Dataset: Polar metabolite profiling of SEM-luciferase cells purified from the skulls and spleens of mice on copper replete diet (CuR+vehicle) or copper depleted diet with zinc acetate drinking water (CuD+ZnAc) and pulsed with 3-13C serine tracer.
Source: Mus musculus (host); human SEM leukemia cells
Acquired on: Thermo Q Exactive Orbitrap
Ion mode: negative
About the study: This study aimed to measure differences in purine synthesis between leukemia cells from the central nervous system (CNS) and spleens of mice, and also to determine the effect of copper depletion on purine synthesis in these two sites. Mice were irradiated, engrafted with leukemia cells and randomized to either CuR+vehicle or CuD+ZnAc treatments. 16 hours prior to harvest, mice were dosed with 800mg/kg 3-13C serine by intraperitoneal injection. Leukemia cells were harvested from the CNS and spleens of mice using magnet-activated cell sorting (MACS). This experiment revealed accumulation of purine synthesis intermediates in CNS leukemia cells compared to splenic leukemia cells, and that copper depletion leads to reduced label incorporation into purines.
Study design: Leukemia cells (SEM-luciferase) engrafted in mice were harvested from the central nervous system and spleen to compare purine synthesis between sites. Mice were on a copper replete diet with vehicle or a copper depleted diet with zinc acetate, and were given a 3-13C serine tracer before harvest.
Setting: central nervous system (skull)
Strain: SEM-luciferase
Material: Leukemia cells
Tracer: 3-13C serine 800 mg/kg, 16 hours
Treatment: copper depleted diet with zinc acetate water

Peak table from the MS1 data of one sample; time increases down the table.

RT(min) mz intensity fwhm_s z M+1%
7.88 161.046 2.9e5 14 - -
7.90 249.026 3.6e6 30 - -
7.90 212.003 2.7e6 13 - -
7.90 432.026 2.4e6 14 1 21
7.90 229.977 7.7e5 14 - -
7.90 165.002 7.4e5 13 - -
7.90 275.093 5.9e5 15 - -
7.90 293.966 5.2e5 9 - -
7.90 439.091 4.0e5 7 - -
7.90 282.469 3.8e5 10 - -
7.90 327.181 3.2e5 15 - -
7.90 216.015 3.1e5 10 - -
7.92 256.096 1.8e6 15 - -
7.92 151.004 8.9e5 13 - -
7.92 274.972 7.3e5 15 - -
7.92 354.058 7.3e5 11 - -
7.92 234.981 7.0e5 17 - -
7.92 430.010 6.7e5 8 - -
7.92 229.959 5.7e5 19 - -
7.92 313.054 5.0e5 15 - -
7.92 187.098 3.0e5 6 - -
7.92 138.002 2.2e5 10 - -
7.94 339.059 3.4e6 31 - -
7.94 383.987 2.3e6 11 1 19
7.94 603.161 9.7e5 9 - -
7.94 419.065 5.1e5 11 - -
7.94 347.026 5.0e5 22 - -
7.94 297.883 4.4e5 13 - -
7.94 144.030 4.2e5 15 - -
7.94 123.009 3.6e5 15 - -
7.94 137.941 3.1e5 14 - -
7.94 135.971 3.1e5 10 - -
7.94 140.036 2.4e5 9 - -
7.96 435.079 3.1e6 15 1 25
7.96 255.233 2.5e6 22 - -
7.96 152.989 1.7e6 26 - -
7.96 121.012 9.4e5 11 - -
7.96 404.015 9.0e5 8 - -
7.96 122.991 8.0e5 15 - -
7.96 116.035 7.6e5 16 - -
7.96 249.062 6.1e5 9 - -
7.96 85.004 5.5e5 22 - -
7.96 664.154 4.5e5 15 - -
7.96 153.020 4.0e5 22 - -
7.96 313.165 3.7e5 13 - -
7.96 453.089 2.7e5 7 - -
7.98 331.051 1.2e6 17 - -
7.98 80.965 9.7e5 19 - -
7.98 112.052 5.4e5 17 - -
7.98 335.953 5.2e5 16 - -
7.98 118.999 3.6e5 7 - -
8.00 374.115 4.0e6 13 1 19
8.00 303.466 1.6e6 16 - -
8.00 335.063 1.2e6 14 - -
8.00 166.055 1.1e6 13 - -
8.00 421.063 9.9e5 13 - -
8.00 368.039 7.5e5 6 - -
8.00 336.328 7.2e5 15 - -
8.00 76.970 5.6e5 19 - -
8.00 556.095 4.9e5 7 - -
8.00 495.081 4.5e5 11 - -
8.00 223.046 3.8e5 13 - -
8.00 286.920 3.4e5 6 - -
8.00 384.052 3.3e5 11 - -
8.00 460.079 2.9e5 8 - -
8.02 693.124 3.6e6 7 1 38
8.02 538.084 2.6e6 9 1 24
8.02 304.061 2.3e6 25 - -
8.02 203.020 2.3e6 9 - -
8.02 232.984 2.1e6 18 - -
8.02 544.071 1.4e6 8 - -
8.02 130.051 1.3e6 33 - -
8.02 503.056 1.2e6 13 - -
8.02 110.991 1.1e6 22 - -
8.02 340.204 7.7e5 30 - -
8.02 529.086 7.5e5 11 - -
8.02 461.076 6.9e5 15 - -
8.02 521.081 6.6e5 7 - -
8.02 229.987 6.3e5 13 - -
8.02 492.079 6.2e5 8 - -
8.02 168.984 5.3e5 9 - -
8.02 168.043 5.2e5 17 - -
8.02 251.078 5.1e5 15 - -
8.04 218.031 1.8e6 27 - -
8.04 138.986 1.6e6 22 - -
8.04 408.060 1.6e6 13 - -
8.04 259.985 1.6e6 19 - -
8.04 350.976 1.4e6 18 - -
8.04 493.054 1.3e6 9 - -
8.04 331.051 1.3e6 6 - -
8.04 698.082 1.2e6 8 - -
8.04 429.049 1.1e6 11 - -
8.04 230.031 9.2e5 10 - -
8.04 165.020 8.8e5 21 - -
8.04 110.025 8.1e5 15 - -
8.04 135.945 8.1e5 22 - -
8.04 116.072 7.4e5 15 - -
8.04 449.075 7.1e5 10 - -
8.04 276.037 7.1e5 14 - -
8.04 700.080 6.4e5 6 - -
